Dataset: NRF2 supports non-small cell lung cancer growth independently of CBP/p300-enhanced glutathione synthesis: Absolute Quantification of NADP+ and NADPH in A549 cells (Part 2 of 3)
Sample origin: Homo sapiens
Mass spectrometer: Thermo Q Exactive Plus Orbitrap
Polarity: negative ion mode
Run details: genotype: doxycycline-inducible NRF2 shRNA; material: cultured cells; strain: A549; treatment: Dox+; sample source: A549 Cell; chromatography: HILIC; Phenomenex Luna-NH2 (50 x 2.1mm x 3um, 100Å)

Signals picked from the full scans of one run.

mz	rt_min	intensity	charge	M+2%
156.991	9.09	2.3e5	-	-
172.966	9.09	8.1e4	-	-
116.929	9.10	1.7e5	-	-
68.996	9.10	1.1e5	-	-
127.002	9.10	1.6e6	-	-
99.007	9.10	2.0e5	-	-
172.952	9.10	8.0e4	-	-
94.981	9.12	1.1e6	-	-
175.043	9.12	1.2e6	-	-
61.989	9.12	1.0e6	-	-
132.982	9.12	4.2e5	-	-
76.970	9.12	3.0e5	-	-
82.954	9.12	1.8e5	-	-
60.017	9.16	1.9e6	-	-
155.002	9.16	3.6e5	-	-
73.030	9.16	3.9e5	-	-
127.002	9.17	1.7e6	-	-
175.043	9.17	1.1e6	-	-
94.981	9.20	1.1e6	-	-
132.982	9.20	4.5e5	-	-
83.025	9.20	1.9e5	1	-
73.030	9.20	3.9e5	-	-
99.007	9.20	2.0e5	-	-
172.951	9.20	8.3e4	-	-
61.989	9.21	9.9e5	-	-
172.951	9.21	8.7e4	-	-
61.021	9.21	7.1e4	-	-
76.970	9.22	2.9e5	-	-
155.947	9.23	1.7e6	-	-
127.002	9.23	1.7e6	-	-
82.954	9.23	1.7e5	-	-
99.007	9.24	2.2e5	-	-
155.002	9.25	3.8e5	-	-
141.012	9.29	2.9e5	-	-
172.951	9.29	8.3e4	-	-
94.981	9.29	1.1e6	-	-
76.970	9.30	3.1e5	-	-
95.981	9.30	7.0e4	-	-
60.017	9.31	1.8e6	-	-
82.954	9.32	1.8e5	-	-
155.947	9.32	1.6e6	-	-
173.958	9.32	1.1e6	-	-
156.944	9.32	1.1e6	-	-
116.929	9.32	1.9e5	-	-
172.951	9.32	9.0e4	-	-
175.043	9.33	1.2e6	-	-
117.020	9.34	7.1e4	-	-
155.947	9.34	1.6e6	-	-
94.981	9.34	1.1e6	-	-
61.989	9.34	1.0e6	-	-
73.030	9.34	4.0e5	-	-
60.017	9.35	1.9e6	-	-
60.017	9.37	1.9e6	-	-
175.043	9.37	1.2e6	-	-
141.026	9.37	7.8e4	-	-
94.981	9.38	1.1e6	-	-
76.970	9.39	3.1e5	-	-
155.002	9.41	3.7e5	-	-
155.947	9.42	1.5e6	-	-
175.043	9.42	1.1e6	-	-
127.002	9.44	1.6e6	-	-
73.030	9.44	3.8e5	-	-
155.947	9.45	1.5e6	-	-
175.043	9.45	1.1e6	-	-
73.030	9.45	4.3e5	-	-
83.025	9.46	2.0e5	-	-
60.017	9.47	1.8e6	1	-
175.043	9.49	1.2e6	-	-
94.981	9.50	1.0e6	-	-
155.947	9.50	1.6e6	-	-
359.015	9.51	7.7e4	1	-
76.970	9.53	3.2e5	-	-
127.002	9.53	1.6e6	-	-
73.030	9.54	4.1e5	-	-
82.954	9.54	1.8e5	-	-
155.947	9.54	1.7e6	-	-
175.043	9.54	1.2e6	-	-
61.989	9.54	1.0e6	-	-
156.944	9.55	1.3e6	-	-
132.982	9.55	4.6e5	-	-
68.996	9.55	1.2e5	-	-
127.002	9.56	1.7e6	-	-
94.981	9.57	1.1e6	-	-
99.007	9.58	1.9e5	-	-
83.025	9.59	1.9e5	-	-
127.002	9.59	1.6e6	-	-
132.982	9.61	4.1e5	-	-
141.012	9.61	2.9e5	-	-
154.942	9.61	1.1e5	-	-
76.970	9.61	3.0e5	-	-
172.951	9.61	7.5e4	-	-
127.002	9.64	1.6e6	-	-
155.947	9.65	1.5e6	-	-
132.982	9.65	4.1e5	-	-
175.043	9.65	1.2e6	-	-
112.986	9.65	1.0e5	-	-
83.025	9.66	2.2e5	-	-
155.947	9.67	1.5e6	-	-
172.951	9.67	8.1e4	-	-
94.981	9.68	1.1e6	-	-
83.025	9.68	2.0e5	-	-
73.030	9.70	4.1e5	-	-
82.955	9.70	1.7e5	-	-
76.970	9.71	3.2e5	-	-
60.017	9.72	1.9e6	1	-
155.947	9.73	1.6e6	-	-
61.018	9.74	1.9e6	-	-
60.017	9.75	1.8e6	-	-
142.021	9.75	1.6e6	-	-
94.981	9.76	1.1e6	-	-
61.989	9.76	9.6e5	-	-
172.952	9.76	8.4e4	-	-
76.970	9.77	2.9e5	-	-
132.982	9.78	4.3e5	-	-
73.030	9.78	4.1e5	-	-
60.017	9.81	1.9e6	-	-
173.958	9.81	1.0e6	-	-
82.954	9.82	1.7e5	-	-
155.947	9.83	1.6e6	-	-
94.981	9.83	1.0e6	-	-
172.951	9.83	9.4e4	-	-
94.981	9.85	1.1e6	-	-
127.002	9.86	1.7e6	-	-
132.982	9.87	4.2e5	-	-
99.007	9.87	2.1e5	-	-
154.954	9.87	9.2e4	-	-
172.966	9.89	8.1e4	-	-
60.017	9.90	1.9e6	1	-
155.947	9.90	1.6e6	-	-
175.043	9.90	1.2e6	-	-
94.981	9.90	1.1e6	-	-
76.970	9.90	3.2e5	-	-
99.007	9.90	2.2e5	-	-
83.025	9.90	2.0e5	-	-
60.017	9.92	1.7e6	1	-
61.989	9.92	9.3e5	-	-
73.030	9.93	4.1e5	-	-
94.981	9.94	1.0e6	-	-
60.017	9.96	1.7e6	-	-
142.020	9.97	1.5e6	-	-
60.017	9.98	1.8e6	-	-
132.982	9.98	4.3e5	-	-
76.970	9.98	2.9e5	-	-
94.981	9.99	1.1e6	-	-
73.030	9.99	4.1e5	-	-
175.043	10.00	1.2e6	-	-
99.007	10.02	1.9e5	-	-
76.970	10.02	3.1e5	-	-
60.017	10.03	1.9e6	-	-
94.981	10.04	9.7e5	-	-
73.030	10.04	3.9e5	-	-
127.002	10.04	1.6e6	-	-
83.025	10.04	2.0e5	1	-
155.947	10.05	1.5e6	-	-
61.989	10.05	1.0e6	-	-
217.014	10.05	3.0e5	-	-
76.970	10.06	2.9e5	-	-
60.017	10.07	1.9e6	1	-
156.944	10.07	1.1e6	-	-
132.982	10.07	4.3e5	-	-
172.951	10.07	7.8e4	-	-
172.952	10.07	7.5e4	-	-
73.030	10.11	4.0e5	-	-
82.954	10.11	1.7e5	-	-
155.947	10.12	1.6e6	-	-
94.981	10.12	1.1e6	-	-
156.944	10.12	1.0e6	-	-
76.970	10.14	2.9e5	-	-
154.954	10.15	1.1e5	-	-
132.982	10.15	4.1e5	-	-
142.021	10.17	1.6e6	-	-
127.002	10.18	1.6e6	-	-
60.017	10.19	1.9e6	1	-
172.951	10.19	7.8e4	-	-
127.002	10.20	1.6e6	-	-
132.982	10.20	4.3e5	-	-
116.929	10.20	2.0e5	-	-
60.017	10.21	1.9e6	1	-
73.030	10.21	3.7e5	-	-
76.970	10.21	3.0e5	-	-
132.982	10.23	4.1e5	-	-
73.030	10.23	3.9e5	-	-
99.007	10.23	2.1e5	-	-
156.944	10.24	1.0e6	-	-
141.012	10.24	2.8e5	-	-
155.947	10.24	1.6e6	-	-
175.043	10.25	1.2e6	-	-
94.981	10.25	1.0e6	-	-
172.951	10.25	8.6e4	-	-
73.030	10.27	4.0e5	-	-
94.981	10.28	1.0e6	-	-
76.970	10.28	3.0e5	-	-
132.982	10.31	4.2e5	-	-
76.970	10.31	2.9e5	-	-
173.958	10.35	1.0e6	-	-
172.952	10.35	7.1e4	-	-
175.043	10.35	1.2e6	-	-
76.970	10.35	2.9e5	-	-
94.981	10.36	1.1e6	-	-
127.002	10.36	1.7e6	-	-
132.982	10.36	4.6e5	-	-
61.989	10.38	1.0e6	-	-
175.043	10.39	1.1e6	-	-
60.017	10.40	1.8e6	-	-
60.017	10.42	1.9e6	-	-
99.007	10.42	2.0e5	-	-
94.981	10.43	1.0e6	-	-
73.030	10.44	4.0e5	-	-
68.996	10.44	1.2e5	-	-
155.947	10.46	1.6e6	-	-
61.989	10.47	9.8e5	-	-
73.030	10.47	3.9e5	-	-
94.981	10.48	1.1e6	-	-
76.970	10.48	3.1e5	-	-
155.947	10.48	1.7e6	-	-
175.043	10.48	1.2e6	-	-
132.982	10.49	4.1e5	-	-
172.951	10.49	8.4e4	-	-
99.007	10.50	1.8e5	-	-
83.025	10.51	2.1e5	-	-
142.021	10.52	1.5e6	-	-
156.944	10.52	1.0e6	-	-
73.030	10.52	4.1e5	-	-
60.017	10.52	1.8e6	1	-
142.021	10.55	1.5e6	-	-
94.981	10.55	1.1e6	-	-
155.947	10.55	1.5e6	-	-
175.043	10.55	1.1e6	-	-
61.989	10.56	9.7e5	-	-
141.012	10.56	2.6e5	-	-
60.017	10.57	1.8e6	-	-
132.982	10.57	4.2e5	-	-
82.954	10.57	1.9e5	-	-
172.951	10.57	7.6e4	-	-
61.989	10.58	9.5e5	-	-
60.017	10.59	1.9e6	-	-
73.030	10.60	3.9e5	-	-
76.970	10.60	2.9e5	-	-
154.943	10.60	1.6e5	-	-
172.952	10.61	7.3e4	-	-
94.981	10.63	1.1e6	-	-
60.017	10.64	1.9e6	-	-
155.947	10.65	1.5e6	-	-
175.043	10.65	1.1e6	-	-
173.958	10.65	9.8e5	-	-
73.030	10.65	4.2e5	-	-
76.970	10.65	3.0e5	-	-
99.007	10.65	2.2e5	-	-
60.017	10.65	1.8e6	-	-
127.002	10.65	1.6e6	-	-
83.025	10.65	1.9e5	-	-
94.981	10.67	1.0e6	-	-
132.982	10.67	4.2e5	-	-
61.989	10.68	9.6e5	-	-
61.021	10.68	6.9e4	-	-
155.947	10.71	1.6e6	-	-
73.030	10.71	3.9e5	-	-
60.017	10.72	1.9e6	1	-
175.043	10.72	1.1e6	-	-
73.030	10.72	3.8e5	-	-
68.996	10.72	1.2e5	-	-
172.952	10.72	8.5e4	-	-
76.970	10.74	3.0e5	-	-
173.958	10.74	1.1e6	-	-
73.030	10.74	3.9e5	-	-
172.951	10.74	8.5e4	-	-
94.981	10.76	1.1e6	-	-
155.002	10.76	3.5e5	-	-
76.970	10.76	2.7e5	-	-
60.017	10.77	1.8e6	-	-
60.017	10.78	1.9e6	-	-
127.002	10.79	1.6e6	-	-
73.030	10.80	4.0e5	-	-
76.970	10.80	2.6e5	-	-
82.954	10.80	1.6e5	-	-
156.944	10.81	9.7e5	-	-
155.002	10.81	3.9e5	-	-
155.947	10.82	1.5e6	-	-
76.970	10.82	2.6e5	-	-
94.981	10.82	1.1e6	-	-
132.982	10.82	4.4e5	1	-
68.996	10.82	1.0e5	-	-
173.958	10.85	9.8e5	-	-
94.981	10.86	1.1e6	-	-
132.982	10.86	4.5e5	-	-
127.002	10.87	1.5e6	-	-
76.970	10.87	2.9e5	-	-
155.947	10.88	1.4e6	-	-
175.043	10.88	1.1e6	-	-
132.982	10.90	4.0e5	-	-
60.017	10.91	1.8e6	-	-
142.021	10.91	1.5e6	-	-
141.012	10.92	2.6e5	1	-
99.007	10.92	1.8e5	-	-
155.947	10.92	1.5e6	-	-
94.981	10.93	1.0e6	-	-
132.982	10.93	4.0e5	-	-
73.030	10.94	4.0e5	-	-
60.017	10.95	1.7e6	-	-
142.021	10.95	1.4e6	-	-
141.012	10.95	2.4e5	-	-
175.043	10.97	1.1e6	-	-
94.981	10.97	1.0e6	-	-
127.002	10.98	1.6e6	-	-
99.007	10.98	2.1e5	-	-
76.970	10.99	3.1e5	-	-
155.947	10.99	1.6e6	-	-
175.043	10.99	1.2e6	-	-
132.982	10.99	4.4e5	-	-
73.030	10.99	3.9e5	-	-
116.929	10.99	1.9e5	-	-
172.966	10.99	7.6e4	-	-
82.954	11.00	1.7e5	-	-
156.944	11.01	1.0e6	-	-
94.981	11.02	1.0e6	-	-
68.996	11.02	1.2e5	-	-
172.951	11.02	8.6e4	-	-
76.970	11.03	2.8e5	-	-
60.017	11.03	1.8e6	1	-
73.030	11.04	4.3e5	-	-
141.012	11.04	2.7e5	-	-
82.954	11.04	1.7e5	-	-
60.017	11.05	1.8e6	1	-
172.951	11.05	8.7e4	-	-
83.025	11.06	2.1e5	-	-
127.002	11.07	1.5e6	-	-
175.043	11.08	1.3e6	-	-
61.989	11.09	1.2e6	-	-
99.007	11.09	2.1e5	-	-
175.043	11.12	1.4e6	-	-
61.989	11.12	1.3e6	-	-
156.944	11.12	1.1e6	-	-
127.002	11.12	1.6e6	-	-
132.982	11.12	3.9e5	-	-
82.954	11.12	2.3e5	-	-
116.929	11.12	2.1e5	-	-
142.020	11.13	1.8e6	-	-
155.947	11.14	1.8e6	-	-
61.988	11.14	1.3e6	-	-
94.981	11.14	1.2e6	-	-
156.944	11.14	1.1e6	-	-
175.043	11.15	1.7e6	-	-
76.970	11.15	3.6e5	-	-
116.929	11.15	2.4e5	-	-
155.947	11.16	1.6e6	-	-
99.007	11.16	2.6e5	-	-
73.030	11.17	4.9e5	-	-
156.944	11.17	1.1e6	-	-
94.981	11.18	1.2e6	-	-
175.043	11.19	1.7e6	-	-
61.989	11.19	1.5e6	-	-
68.996	11.19	1.5e5	-	-
127.002	11.19	1.7e6	-	-
61.988	11.22	1.5e6	-	-
127.002	11.23	1.8e6	-	-
175.043	11.24	1.8e6	-	-
155.947	11.24	1.6e6	-	-
76.970	11.24	3.8e5	-	-
99.007	11.24	3.0e5	-	-
116.929	11.24	2.4e5	-	-
172.081	11.24	8.2e4	-	-
172.951	11.24	7.9e4	-	-
82.954	11.26	3.2e5	-	-
155.947	11.28	1.7e6	-	-
61.989	11.29	1.7e6	-	-
94.981	11.30	1.3e6	-	-
155.947	11.31	1.6e6	-	-
83.025	11.32	2.7e5	-	-
94.981	11.33	1.3e6	-	-
132.982	11.33	3.6e5	-	-
172.951	11.33	8.8e4	-	-
127.002	11.34	1.9e6	-	-
99.007	11.34	3.4e5	-	-
172.081	11.34	1.2e5	-	-
156.944	11.35	1.0e6	-	-
116.929	11.35	2.6e5	-	-
76.970	11.37	4.2e5	-	-
599.300	11.38	2.2e5	1	-
155.947	11.39	1.6e6	-	-
73.030	11.39	5.4e5	-	-
172.082	11.39	1.6e5	-	-
76.970	11.40	3.7e5	-	-
116.929	11.40	2.9e5	-	-
83.025	11.40	2.9e5	-	-
539.279	11.40	1.3e5	-	-
127.002	11.41	1.9e6	-	-
65.015	11.41	1.5e5	-	-
68.996	11.42	1.4e5	-	-
94.981	11.43	1.3e6	-	-
156.944	11.43	1.0e6	-	-
116.929	11.43	2.9e5	-	-
172.081	11.43	1.5e5	-	-
76.970	11.43	4.1e5	-	-
68.996	11.45	1.6e5	-	-
76.970	11.46	4.0e5	-	-
155.947	11.47	1.7e6	-	-
156.944	11.47	1.1e6	-	-
99.007	11.47	3.6e5	-	-
